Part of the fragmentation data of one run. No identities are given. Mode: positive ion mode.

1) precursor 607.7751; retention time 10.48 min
129.9910:40 158.9679:43 197.9800:32 226.9582:53 331.2182:37 351.2365:41 380.2544:30 389.2605:65 438.2977:36 447.2994:100 467.8216:31 505.3414:50 563.3899:47 604.4545:31 604.5204:34 605.4556:94

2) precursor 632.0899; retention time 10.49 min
90.9774:9 158.9684:17 226.9555:57 317.1831:12 319.1928:6 322.1854:5 323.2003:5 324.2124:12 325.2104:5 345.2122:6 345.2472:5 347.2454:5 355.2881:4 362.9312:4 598.1059:3 609.4261:85 609.6757:3 609.7606:100 610.0948:56 610.4229:25 610.4822:6 610.7637:4 611.0929:5 628.4363:4 628.5125:10 628.7770:6 629.1114:8 629.2725:4 629.4703:36 629.5133:26 630.5108:15

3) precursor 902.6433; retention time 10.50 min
447.2998:1 505.3421:1 563.3892:1 621.4327:1 679.4739:1 737.5143:1 902.6422:100

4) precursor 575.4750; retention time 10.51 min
319.2308:27 320.2352:7 337.1139:4 365.1395:3 573.1832:3 573.4038:5 573.4610:7 575.4772:100

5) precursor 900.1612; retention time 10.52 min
87.0445:28 117.0929:63 157.1092:28 157.1258:32 175.1352:48 186.1272:36 215.1496:37 233.1805:33 331.2242:27 389.2621:46 447.3021:97 505.3426:74 506.3477:26 563.3873:88 621.4290:68 622.4349:38 679.4750:100 737.5182:70 738.5301:32 795.5595:56 796.5645:37 853.5987:44 896.6456:27 897.3707:32 897.6060:31

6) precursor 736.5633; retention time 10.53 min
158.9665:1 175.1347:1 186.1315:2 226.9579:3 343.2245:1 380.2557:2 389.2605:2 409.2733:1 421.2414:1 438.2986:2 438.8015:1 454.3042:4 455.3043:1 467.3207:3 496.3458:2 505.3365:1 554.8877:1 583.9019:1 597.4501:1 599.4676:2 612.4183:1 661.5252:2 662.5333:1 718.5419:1 718.7527:1 719.4984:1 721.2484:2 722.4891:1 732.5132:1 733.4760:3 733.5374:7 734.5381:3 734.5945:3 736.5619:100

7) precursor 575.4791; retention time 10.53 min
216.9279:3 261.1129:3 319.2304:30 320.2295:7 337.1114:5 365.1357:2 572.4726:3 572.5110:2 573.1843:4 573.3577:3 573.4227:6 573.4703:6 573.5284:3 575.4786:100

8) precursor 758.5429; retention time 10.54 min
158.9644:3 226.9540:6 349.2036:2 351.2341:5 380.2538:3 389.2649:3 409.2767:4 438.2942:5 447.2973:3 467.3185:5 471.3203:4 476.2832:11 477.2828:2 496.3431:4 505.3497:5 525.3575:3 554.3781:2 563.3879:4 621.4219:2 627.4532:2 679.4702:3 680.4700:2 699.4815:3 737.5205:5 740.0069:3 740.2583:3 740.5052:3 740.7622:3 741.0106:3 755.6016:8 756.5523:8 756.6130:6 758.5450:100

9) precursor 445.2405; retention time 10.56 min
90.9778:3 179.0698:6 259.0399:5 315.1053:6 333.1140:4 389.1778:6 390.1816:3 443.3436:100 445.2414:17

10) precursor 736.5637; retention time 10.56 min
117.0937:1 186.1282:1 226.9559:2 313.2040:1 380.2517:1 389.2590:1 409.2808:1 421.2394:1 438.3013:2 447.3034:1 454.2988:2 455.2986:1 467.3196:1 476.2715:1 477.2928:1 496.3431:2 525.3611:1 554.3862:1 563.3849:1 583.4108:1 599.4739:2 612.4313:1 661.5279:2 662.5397:1 717.9879:1 718.5670:1 733.5457:7 734.5261:3 736.5621:100

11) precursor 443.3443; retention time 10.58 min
90.9801:2 179.0709:8 259.0386:2 315.1071:5 333.1157:6 343.1679:2 371.1613:2 389.1765:9 441.3262:4 443.3431:100

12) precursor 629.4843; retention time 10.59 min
90.9777:3 158.9687:3 218.9271:4 226.9548:8 315.1622:5 317.1784:100 318.1833:22 319.1881:5 324.2138:2 343.2252:3 345.2425:2 347.2179:2 609.4260:28 609.7559:21 610.0934:11 610.4335:4 610.7634:3 625.5134:2 626.4390:4 626.5126:16 627.5081:39 629.4817:52

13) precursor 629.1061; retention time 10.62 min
158.9675:1 226.9570:4 315.1629:1 317.1779:20 318.1836:3 319.1931:1 343.2277:2 389.2520:1 409.2705:1 447.2988:1 525.3699:1 609.4232:10 609.7575:7 610.0949:3 610.4179:1 625.5134:4 626.5095:4 626.6287:1 627.4512:4 627.5024:5 629.1064:100

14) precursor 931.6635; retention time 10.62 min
216.9292:2 226.9560:2 792.6085:2 793.6275:1 861.2745:2 902.6438:14 903.1395:12 903.6452:4 927.6234:1 928.6473:2 929.6582:2 931.6622:100

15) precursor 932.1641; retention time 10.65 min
157.1247:1 175.1378:1 186.1308:1 226.9563:1 265.9677:1 505.3453:1 563.3840:1 621.4327:2 679.4687:1 685.5317:1 792.6253:1 793.6107:1 795.5546:1 902.6471:4 903.1421:2 903.6421:2 928.6540:1 929.6689:1 930.6543:5 932.1641:100

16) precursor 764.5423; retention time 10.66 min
90.9781:2 117.0930:3 216.9263:3 226.9551:8 438.7942:2 525.3629:2 627.4448:6 629.4490:2 699.4973:2 744.8585:13 745.1345:2 745.1993:13 745.5226:7 745.8600:8 746.5204:2 746.7805:3 747.0110:3 747.2758:2 751.2641:2 761.5262:2 761.5787:5 762.0252:6 762.2734:8 762.3243:3 762.5240:6 762.5641:5 762.7714:5 762.8315:2 763.0315:3 764.5392:100

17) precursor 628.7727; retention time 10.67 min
226.9556:1 317.1770:4 318.1798:1 447.2976:1 621.4379:1 625.5104:3 626.5125:1 628.7719:100

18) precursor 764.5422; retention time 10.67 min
158.9694:2 216.9277:4 226.9554:9 525.3599:2 627.4464:3 629.4512:1 699.5061:5 700.5074:3 729.2528:2 729.5129:1 744.8594:8 745.1890:11 745.5308:8 745.8600:2 746.1981:2 746.5153:3 746.7673:2 747.0181:3 761.5288:3 761.5765:3 761.6133:4 761.8557:1 762.0262:2 762.2785:4 762.5273:5 762.5861:2 762.7742:3 763.0137:3 764.5409:100

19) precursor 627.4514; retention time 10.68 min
158.9677:20 216.9261:21 226.9559:38 317.1777:91 318.1818:9 380.2491:10 438.3014:9 447.3041:15 467.3172:12 496.3445:8 505.3424:11 563.3892:10 621.4291:16 625.4166:13 625.5119:100 627.4472:22

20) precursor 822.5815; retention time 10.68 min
158.9638:1 186.1302:1 216.9265:3 218.9213:1 226.9555:5 265.9646:1 351.2296:2 380.2468:2 422.9027:1 467.3171:2 525.3581:1 641.4569:1 685.5269:7 686.5490:2 764.2153:1 802.9036:2 803.2239:3 805.0523:2 805.3013:3 805.5665:1 805.8209:2 819.5934:2 819.8058:2 820.0712:1 820.5698:2 820.8050:2 821.0615:3 822.5839:100

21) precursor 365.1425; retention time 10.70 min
90.9783:45 105.0351:4 158.9668:27 226.9566:13 243.1058:4 365.1433:100

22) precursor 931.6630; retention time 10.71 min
226.9522:1 447.3020:1 505.3484:1 679.4723:1 737.5150:1 931.6607:100

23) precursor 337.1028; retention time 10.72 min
135.0028:2 335.1823:14 337.1034:100

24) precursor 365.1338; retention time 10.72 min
90.9753:40 158.9638:24 226.9503:14 243.1003:5 365.1343:100

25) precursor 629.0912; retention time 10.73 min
317.1706:1 629.0912:100

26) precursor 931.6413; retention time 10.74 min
389.2401:1 447.2925:1 505.3333:1 679.4649:1 737.4993:1 931.6396:100

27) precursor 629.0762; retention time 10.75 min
389.2404:1 447.2779:1 629.0757:100

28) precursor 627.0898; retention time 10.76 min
117.0864:22 158.9583:31 175.1271:19 186.1189:22 216.9183:34 226.9459:44 317.1605:26 324.1931:23 331.1961:22 351.2177:20 380.2350:22 389.2410:44 409.2554:36 438.2735:29 447.2794:31 467.2961:27 496.3076:20 496.8136:21 505.3173:42 563.3568:27 621.4061:23 625.4808:100

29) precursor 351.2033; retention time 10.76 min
80.9456:5 158.9624:5 333.1971:11 349.1831:27 351.2044:100

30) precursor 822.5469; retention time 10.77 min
117.0876:1 216.9153:2 226.9432:3 265.9578:1 438.2710:1 496.3193:1 496.8111:1 525.3355:1 685.4896:2 764.1682:1 764.5069:1 803.1927:1 805.0199:1 805.2626:2 805.5076:1 805.7718:1 806.0161:1 818.6154:1 819.0375:1 819.5075:1 819.5780:1 820.5145:2 820.7682:2 821.0118:2 822.5432:100

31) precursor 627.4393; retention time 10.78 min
158.9626:38 216.9202:38 226.9504:78 324.2008:52 380.2390:38 389.2492:43 438.2833:51 447.2911:56 467.3067:30 471.3792:27 496.3320:29 505.3314:39 563.3789:31 621.4118:45 625.3933:27 625.4983:100

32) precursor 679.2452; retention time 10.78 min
158.9636:2 226.9512:5 337.1042:50 338.1060:11 365.1337:100 366.1357:25 367.1444:3 629.0896:2 676.4525:2 676.5554:4 677.4622:5 677.5467:5

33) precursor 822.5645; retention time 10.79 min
216.9209:1 226.9499:4 265.9651:1 409.2601:1 467.3037:2 525.8478:1 554.3704:2 685.5060:2 751.5167:1 764.5227:1 765.1985:1 795.5437:1 803.2062:1 803.5618:1 805.0356:1 805.2928:2 805.5389:2 805.7980:2 808.5410:1 819.5447:1 820.0443:1 820.3441:1 820.5488:2 820.6298:1 820.7963:2 820.9671:1 821.0405:2 822.5627:100

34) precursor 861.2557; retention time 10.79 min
216.9226:2 226.9507:3 409.2635:1 467.3037:1 496.3295:2 554.3680:2 725.5108:1 796.5552:1 841.9140:1 842.9061:2 843.5549:2 857.2403:3 857.5770:7 857.9152:2 858.2478:3 858.5520:2 858.5933:3 859.0915:2 859.5623:3 859.6265:2 859.6755:2 861.2591:100

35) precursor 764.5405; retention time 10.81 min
157.1065:1 158.9667:1 226.9548:4 313.2086:1 389.2645:1 409.7777:1 430.9290:1 467.8154:1 496.3387:1 525.8613:1 554.8820:1 628.7826:1 631.4769:3 632.4805:1 699.5000:1 744.8536:1 745.1866:1 746.7732:2 747.0245:1 747.2686:2 761.5303:1 761.6011:3 762.5751:3 763.0202:1 764.5407:100

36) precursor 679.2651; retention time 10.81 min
226.9542:4 337.1108:49 338.1119:9 365.1426:100 366.1461:19 367.1487:4 676.5243:3 676.5701:3 677.4596:4 677.5770:5

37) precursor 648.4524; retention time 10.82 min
158.9657:3 226.9574:4 337.0465:2 337.1108:100 338.1157:16 628.7723:67 629.1060:60 629.4426:30 629.7713:13 630.1110:2 645.5186:6 646.4910:2 646.5266:3 648.4532:43

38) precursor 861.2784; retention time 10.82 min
226.9562:3 409.2752:1 496.3422:2 525.3636:1 822.9055:2 841.9277:2 857.2585:2 857.6035:3 857.9300:2 858.2703:2 858.6703:3 859.5187:2 859.6435:3 861.2794:100

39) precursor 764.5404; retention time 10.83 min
158.9704:1 216.9263:1 226.9542:3 324.2106:2 467.3228:1 496.3452:1 554.3822:1 629.4594:1 630.4678:1 631.4774:4 632.4780:1 744.8580:1 745.1931:1 745.5270:1 746.5144:1 746.7726:1 747.0199:2 761.5722:2 762.0242:1 762.2750:1 762.5247:1 762.5678:2 764.5417:100

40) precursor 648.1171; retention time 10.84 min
158.9662:3 226.9541:6 337.1109:100 338.1141:14 628.7729:37 629.1056:41 629.4404:26 629.7712:9 645.5099:4 646.4813:2 646.5199:3 648.1204:99

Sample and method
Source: Homo sapiens
Mass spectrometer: impact
Method: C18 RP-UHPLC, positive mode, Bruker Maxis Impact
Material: Urine
Title: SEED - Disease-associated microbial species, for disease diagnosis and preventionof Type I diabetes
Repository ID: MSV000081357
